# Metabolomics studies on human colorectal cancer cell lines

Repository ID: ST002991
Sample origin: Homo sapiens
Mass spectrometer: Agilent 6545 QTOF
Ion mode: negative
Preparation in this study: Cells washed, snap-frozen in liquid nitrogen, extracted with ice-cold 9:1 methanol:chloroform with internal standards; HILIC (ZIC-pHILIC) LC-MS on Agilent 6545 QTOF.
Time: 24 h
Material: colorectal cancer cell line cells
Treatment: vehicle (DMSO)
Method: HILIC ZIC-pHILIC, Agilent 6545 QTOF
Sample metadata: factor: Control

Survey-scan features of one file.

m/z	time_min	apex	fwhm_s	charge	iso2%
694.342	7.18	8.1e3	5	1	-
243.178	7.18	7.9e3	4	-	-
200.145	7.18	7.5e3	3	-	-
303.165	7.18	7.5e3	4	-	-
341.182	7.18	7.2e3	3	1	-
192.066	7.18	7.1e3	3	-	-
849.267	7.18	7.1e3	3	1	-
156.005	7.18	6.6e3	4	-	-
171.065	7.18	6.6e3	5	-	-
246.134	7.18	6.5e3	3	-	-
199.061	7.18	6.4e3	3	-	-
143.035	7.18	6.4e3	5	-	-
127.053	7.18	6.1e3	4	-	-
156.996	7.18	6.0e3	3	-	-
83.050	7.18	6.0e3	5	-	-
157.050	7.18	5.9e3	4	-	-
243.123	7.18	5.1e3	4	-	-
188.092	7.18	4.9e3	3	-	-
158.082	7.18	4.9e3	3	-	-
235.170	7.18	4.7e3	3	-	-
453.217	7.18	4.7e3	5	-	-
273.133	7.18	4.6e3	4	-	-
260.149	7.18	4.6e3	7	-	-
173.118	7.18	4.6e3	4	-	-
213.076	7.18	4.5e3	4	-	-
87.009	7.18	4.5e3	5	-	-
101.061	7.18	4.4e3	4	-	-
215.094	7.18	4.3e3	5	-	-
333.154	7.18	4.3e3	4	-	-
156.020	7.18	4.2e3	3	-	-
301.128	7.18	4.2e3	3	-	-
231.087	7.18	4.2e3	3	-	-
748.219	7.18	4.1e3	3	-	-
290.990	7.18	4.1e3	3	-	-
259.117	7.18	4.0e3	5	-	-
365.186	7.18	4.0e3	9	-	-
233.103	7.18	4.0e3	3	-	-
201.077	7.18	4.0e3	5	-	-
172.986	7.18	3.8e3	3	-	-
229.071	7.18	3.7e3	3	-	-
217.126	7.18	3.7e3	5	-	-
159.102	7.18	3.7e3	3	-	-
1052.336	7.18	3.6e3	5	-	-
1002.322	7.18	3.6e3	4	1	-
345.154	7.18	3.5e3	3	-	-
148.044	7.18	3.5e3	3	-	-
359.168	7.18	3.5e3	3	-	-
315.179	7.18	3.5e3	4	-	-
79.958	7.18	3.4e3	3	-	-
300.143	7.18	3.3e3	8	-	-
217.071	7.18	3.3e3	4	-	-
203.110	7.18	3.1e3	4	-	-
157.012	7.18	3.1e3	3	-	-
497.239	7.18	3.0e3	5	-	-
211.097	7.18	3.0e3	4	-	-
361.185	7.18	2.9e3	3	-	-
117.056	7.18	2.8e3	3	-	-
143.071	7.18	2.8e3	4	-	-
155.071	7.18	2.8e3	6	-	-
141.056	7.18	2.8e3	3	-	-
228.130	7.18	2.7e3	3	-	-
205.107	7.18	2.7e3	4	-	-
175.097	7.18	2.7e3	3	-	-
83.062	7.18	2.7e3	3	-	-
243.086	7.18	2.6e3	3	-	-
269.136	7.18	2.6e3	4	-	-
329.158	7.18	2.6e3	3	-	-
247.117	7.18	2.6e3	4	-	-
786.400	7.18	2.5e3	4	-	-
223.108	7.18	2.5e3	3	-	-
212.165	7.18	2.4e3	3	-	-
257.102	7.18	2.4e3	3	-	-
215.056	7.18	2.4e3	3	-	-
261.152	7.18	2.3e3	3	-	-
327.144	7.18	2.3e3	3	-	-
763.363	7.18	2.2e3	3	-	-
356.051	7.18	2.1e3	3	-	-
291.011	7.18	2.1e3	3	-	-
251.114	7.19	1.1e4	3	-	-
124.991	7.19	1.0e4	4	-	-
178.066	7.19	9.1e3	5	-	-
394.161	7.19	8.6e3	4	-	-
129.055	7.19	7.4e3	4	-	-
257.140	7.19	7.3e3	4	-	-
203.092	7.19	6.9e3	4	-	-
189.076	7.19	6.9e3	4	-	-
131.035	7.19	6.4e3	3	-	-
229.108	7.19	6.1e3	3	-	-
217.108	7.19	5.5e3	13	-	-
125.004	7.19	5.5e3	3	-	-
317.158	7.19	5.4e3	4	-	-
230.140	7.19	5.3e3	4	-	-
319.140	7.19	5.2e3	3	-	-
331.139	7.19	4.5e3	3	-	-
185.045	7.19	4.3e3	4	-	-
129.070	7.19	4.2e3	3	-	-
287.148	7.19	4.0e3	5	-	-
189.112	7.19	3.8e3	4	-	-
331.171	7.19	3.8e3	3	-	-
388.197	7.19	3.5e3	3	-	-
96.960	7.19	3.4e3	5	-	-
246.153	7.19	3.4e3	3	-	-
305.123	7.19	3.3e3	3	-	-
565.263	7.19	3.2e3	5	-	-
203.056	7.19	3.2e3	3	-	-
261.132	7.19	3.1e3	5	-	-
317.124	7.19	3.0e3	3	-	-
89.024	7.19	2.9e3	3	-	-
284.151	7.19	2.9e3	3	-	-
271.117	7.19	2.8e3	5	-	-
183.066	7.19	2.6e3	3	-	-
402.212	7.19	2.5e3	3	-	-
265.119	7.19	2.5e3	4	-	-
265.144	7.19	2.5e3	4	-	-
271.078	7.19	2.4e3	3	-	-
1004.334	7.19	2.2e3	6	-	-
199.096	7.19	2.2e3	4	-	-
171.101	7.19	2.2e3	5	-	-
113.060	7.20	3.4e3	24	-	-
344.207	7.20	2.8e3	4	-	-
247.460	7.22	4.0e3	5	-	-
252.087	7.22	2.8e3	4	-	-
250.980	7.22	2.6e3	11	-	-
560.900	7.28	8.1e3	9	-	-
444.996	7.31	3.9e3	7	-	-
242.961	7.32	2.1e3	82	-	-
120.053	7.35	4.9e3	9	-	-
325.205	7.36	3.3e3	7	-	-
247.453	7.37	4.0e3	16	-	-
84.020	7.37	2.6e3	14	-	-
248.023	7.39	4.8e3	17	-	-
60.993	7.42	3.7e3	28	-	-
248.043	7.42	3.0e3	10	-	-
202.108	7.44	2.3e3	23	-	-
603.985	7.45	2.6e3	6	-	-
444.997	7.46	3.6e3	16	-	-
416.112	7.46	2.9e3	9	-	-
265.148	7.46	2.4e3	18	-	-
594.990	7.47	2.2e3	5	-	-
435.106	7.48	8.0e3	13	1	-
137.035	7.56	3.0e3	21	-	-
544.992	7.57	2.5e3	5	-	-
129.055	7.57	2.2e3	7	-	-
603.988	7.58	2.4e3	5	-	-
154.037	7.58	2.3e3	39	-	-
436.110	7.59	2.6e3	23	-	-
560.899	7.63	7.4e3	11	-	-
435.105	7.64	8.3e3	6	-	-
191.100	7.65	1.1e4	26	1	-
250.975	7.65	3.3e3	9	-	-
344.040	7.65	2.7e3	24	-	-
144.045	7.66	3.7e3	32	-	-
255.252	7.67	3.1e3	109	-	-
250.979	7.70	2.6e3	5	-	-
112.015	7.71	7.2e3	52	-	-
188.052	7.71	4.3e3	39	-	-
80.965	7.72	5.2e3	20	-	-
177.023	7.73	6.4e3	20	-	-
177.039	7.73	2.9e3	22	-	-
295.002	7.73	2.3e3	10	-	-
80.977	7.74	2.8e3	22	-	-
188.035	7.75	6.6e3	39	-	-
250.975	7.75	2.4e3	6	-	-
311.188	7.76	4.8e3	47	-	-
247.455	7.77	3.7e3	5	-	-
603.987	7.77	3.0e3	8	-	-
444.996	7.79	3.3e3	4	-	-
1007.001	7.79	2.1e3	218	-	-
416.111	7.80	3.2e3	11	-	-
220.936	7.80	2.2e3	78	-	-
112.028	7.82	3.1e3	64	-	-
166.070	7.83	2.1e3	70	-	-
435.106	7.84	9.0e3	7	-	-
150.056	7.86	2.6e3	22	-	-
494.995	7.88	3.1e3	5	-	-
350.018	7.89	2.9e3	14	-	-
342.025	7.89	2.7e3	41	-	-
168.082	7.90	6.2e3	19	-	-
253.017	7.90	2.1e3	9	-	-
469.944	7.92	3.4e3	301	-	-
302.927	7.92	2.3e3	57	-	-
418.099	7.98	3.5e3	10	-	-
189.031	8.00	2.5e3	11	-	-
169.097	8.01	2.3e3	43	-	-
444.996	8.04	3.8e3	6	-	-
471.966	8.07	2.8e3	11	-	-
262.988	8.07	2.3e3	137	-	-
435.106	8.08	1.1e4	15	-	-
560.899	8.08	8.7e3	9	-	-
594.988	8.08	2.1e3	5	-	-
295.003	8.10	2.2e3	29	-	-
253.017	8.11	2.5e3	17	-	-
416.112	8.12	3.7e3	14	-	-
380.904	8.13	2.1e3	100	-	-
172.975	8.15	2.4e3	28	-	-
379.931	8.16	2.3e3	74	-	-
444.996	8.20	4.0e3	14	-	-
96.978	8.23	2.2e3	30	-	-
192.034	8.23	2.1e3	32	-	-
471.966	8.25	3.0e3	11	-	-
87.007	8.25	2.1e3	28	-	-
416.111	8.26	3.8e3	9	-	-
436.109	8.27	3.2e3	19	-	-
280.903	8.27	2.5e3	119	-	-
326.034	8.27	2.4e3	6	-	-
169.098	8.27	2.2e3	73	-	-
344.041	8.29	3.3e3	40	-	-
251.030	8.30	2.1e3	34	-	-
120.053	8.32	4.9e3	4	-	-
326.187	8.32	2.7e3	89	-	-
267.160	8.32	2.3e3	62	-	-
434.123	8.33	2.3e3	13	-	-
250.978	8.34	2.9e3	34	-	-
172.114	8.34	2.5e3	22	-	-
172.098	8.35	4.8e3	28	-	-
258.940	8.38	3.2e3	80	-	-
435.107	8.39	1.1e4	14	-	-
281.116	8.44	5.7e3	8	-	-
436.111	8.44	3.0e3	11	-	-
352.098	8.45	8.0e3	6	-	-
326.031	8.45	3.0e3	68	-	-
416.111	8.46	3.6e3	8	-	-
252.034	8.48	7.0e3	206	-	-
331.001	8.48	2.8e3	9	-	-
344.999	8.50	3.9e3	83	-	-
372.098	8.50	2.2e3	195	-	-
245.918	8.52	2.7e3	351	-	-
295.002	8.52	2.3e3	37	-	-
435.106	8.53	1.0e4	7	-	-
189.036	8.53	2.4e3	18	-	-
188.939	8.53	2.1e3	93	-	-
311.188	8.54	5.4e3	166	-	-
325.205	8.54	5.2e3	211	-	-
322.098	8.57	9.5e3	15	-	-
283.283	8.60	2.7e3	103	-	-
436.087	8.61	5.9e3	205	-	-
344.040	8.61	3.0e3	5	-	-
400.078	8.61	2.5e3	10	-	-
344.060	8.61	2.5e3	10	-	-
247.452	8.62	3.8e3	11	-	-
544.295	8.62	2.8e3	12	-	-
262.067	8.63	2.2e3	27	-	-
352.098	8.64	9.3e3	9	-	-
394.998	8.64	4.3e3	29	-	-
258.941	8.64	3.4e3	45	-	-
437.237	8.65	7.3e3	10	-	-
373.089	8.66	2.4e3	7	-	-
250.976	8.69	2.3e3	17	-	-
603.986	8.70	3.1e3	3	-	-
418.099	8.72	4.0e3	16	-	-
247.456	8.72	3.5e3	7	-	-
344.047	8.73	2.8e3	6	-	-
400.077	8.74	3.0e3	5	-	-
187.078	8.75	6.7e3	34	-	-
240.085	8.75	4.5e3	34	-	-
416.111	8.75	4.0e3	20	-	-
188.057	8.75	2.5e3	15	-	-
437.237	8.80	7.4e3	13	-	-
339.221	8.80	2.8e3	114	-	-
233.039	8.81	2.6e3	74	-	-
352.098	8.83	8.9e3	12	1	-
373.082	8.84	2.9e3	49	-	-
444.996	8.86	3.9e3	24	-	-
172.974	8.86	2.7e3	20	-	-
253.018	8.86	2.6e3	29	-	-
599.155	8.87	2.4e3	234	-	-
220.936	8.88	2.4e3	117	-	-
247.452	8.89	3.5e3	5	-	-
141.924	8.89	2.3e3	59	-	-
297.153	8.90	4.5e3	205	-	-
293.197	8.90	2.4e3	31	-	-
471.967	8.91	2.8e3	18	-	-
250.979	8.92	2.6e3	20	-	-
247.459	8.94	3.4e3	4	-	-
344.040	8.96	2.8e3	14	-	-
331.001	8.96	2.8e3	20	-	-
189.034	8.97	2.8e3	42	-	-
434.099	8.99	4.3e3	202	-	-
391.093	9.00	2.6e3	187	-	-
344.061	9.00	2.6e3	20	-	-
120.053	9.04	4.5e3	3	-	-
134.047	9.05	9.0e3	25	-	-
132.012	9.08	2.5e3	23	-	-
434.122	9.08	2.4e3	8	-	-
134.062	9.12	4.4e3	24	-	-
418.099	9.13	4.0e3	8	-	-
326.187	9.15	2.6e3	58	-	-
172.974	9.15	2.6e3	14	-	-
195.005	9.15	2.4e3	109	-	-
250.976	9.17	2.2e3	18	-	-
110.976	9.18	5.9e3	21	-	-
98.956	9.18	2.3e3	33	-	-
312.171	9.19	3.1e3	165	-	-
436.109	9.19	3.0e3	9	-	-
253.017	9.19	2.2e3	15	-	-
400.077	9.21	4.4e3	5	-	-
247.460	9.22	3.5e3	10	-	-
594.988	9.25	2.3e3	6	-	-
138.000	9.25	2.2e3	5	-	-
352.097	9.26	8.9e3	9	-	-
471.967	9.26	2.5e3	20	-	-
126.919	9.28	8.9e3	187	-	-
603.985	9.28	2.9e3	5	-	-
147.086	9.28	2.2e3	31	-	-
244.100	9.30	7.4e3	27	-	-
828.990	9.30	3.1e3	701	-	-
581.959	9.30	2.9e3	258	-	-
394.997	9.32	4.9e3	41	-	-
104.011	9.33	5.1e3	49	-	-
444.203	9.33	4.1e3	21	-	-
558.310	9.33	3.0e3	32	-	-
572.188	9.33	2.5e3	38	-	-
199.007	9.33	2.3e3	49	-	-
258.938	9.33	2.1e3	9	-	-
88.052	9.34	8.7e3	34	-	-
265.148	9.34	2.9e3	93	-	-
693.971	9.34	2.3e3	142	-	-
516.263	9.34	2.2e3	40	-	-
172.078	9.34	2.2e3	20	-	-
392.068	9.35	9.2e3	45	-	-
456.235	9.35	5.2e3	39	-	-
544.294	9.35	5.0e3	37	-	-
422.036	9.35	2.3e3	26	-	-
549.175	9.36	4.8e3	22	1	-
324.079	9.36	3.3e3	13	-	-
344.052	9.36	2.8e3	24	-	-
256.059	9.36	2.4e3	37	-	-
172.976	9.36	2.3e3	12	-	-
531.282	9.36	2.2e3	32	-	-
86.012	9.37	8.9e3	499	-	-
445.224	9.37	8.8e3	9	1	-
244.118	9.37	3.9e3	37	-	-
99.045	9.37	2.9e3	21	-	-
240.085	9.39	8.5e3	33	-	-
446.203	9.39	4.5e3	20	-	-
220.126	9.39	4.5e3	28	-	-
240.103	9.39	4.5e3	32	-	-
262.067	9.39	4.3e3	36	-	-
401.056	9.39	3.2e3	34	-	-
304.066	9.39	2.7e3	40	-	-
444.227	9.39	2.3e3	20	-	-
103.999	9.40	1.1e4	48	-	-
323.079	9.40	7.5e3	36	-	-
530.278	9.40	5.3e3	36	-	-
399.058	9.40	3.6e3	37	-	-
329.114	9.40	2.3e3	48	-	-
220.108	9.41	8.8e3	29	-	-
233.039	9.41	3.3e3	57	-	-
84.021	9.41	3.1e3	24	-	-
385.073	9.41	2.6e3	32	-	-
459.196	9.42	5.2e3	22	1	-
323.100	9.42	4.7e3	33	-	-
226.089	9.42	4.3e3	24	-	-
247.459	9.42	3.5e3	5	-	-
938.004	9.42	3.4e3	797	-	-
282.123	9.42	2.9e3	16	-	-
226.107	9.42	2.5e3	28	-	-
241.089	9.42	2.2e3	5	-	-
211.097	9.43	2.9e3	29	-	-
243.103	9.43	2.6e3	41	-	-
138.019	9.43	2.1e3	19	-	-
571.186	9.44	6.2e3	40	-	-
416.111	9.44	4.2e3	31	-	-
393.069	9.44	2.4e3	39	-	-
321.101	9.46	6.1e3	24	-	-
267.159	9.46	2.6e3	99	-	-
295.003	9.46	2.5e3	32	-	-
309.112	9.46	2.4e3	28	-	-
203.092	9.46	2.1e3	26	-	-
436.111	9.49	2.7e3	11	-	-
548.177	9.49	2.5e3	24	-	-
346.013	9.49	2.2e3	36	-	-
108.020	9.49	2.1e3	45	-	-
459.220	9.50	2.5e3	9	-	-
544.319	9.50	2.5e3	8	-	-
392.090	9.52	5.0e3	31	1	-
339.220	9.52	2.6e3	24	-	-
144.030	9.52	2.2e3	21	-	-
418.099	9.53	3.8e3	18	-	-
530.304	9.57	2.6e3	9	-	-
164.034	9.58	2.8e3	20	-	-
250.976	9.58	2.6e3	7	-	-
253.018	9.59	2.6e3	24	-	-
96.978	9.60	2.6e3	33	-	-
245.004	9.61	3.3e3	204	-	-
471.966	9.61	2.5e3	11	-	-
81.046	9.61	2.3e3	15	-	-
693.970	9.62	2.2e3	419	-	-
120.053	9.63	4.9e3	22	-	-
302.064	9.63	2.9e3	15	-	-
138.000	9.66	2.3e3	7	-	-
247.455	9.67	3.3e3	10	-	-
807.990	9.67	2.9e3	698	-	-
444.996	9.68	3.9e3	17	-	-
347.103	9.68	2.2e3	125	-	-
344.999	9.69	4.1e3	81	-	-
84.963	9.69	3.1e3	21	-	-
84.952	9.70	6.0e3	21	-	-
560.899	9.71	7.8e3	16	-	-
164.002	9.72	9.3e3	32	-	-
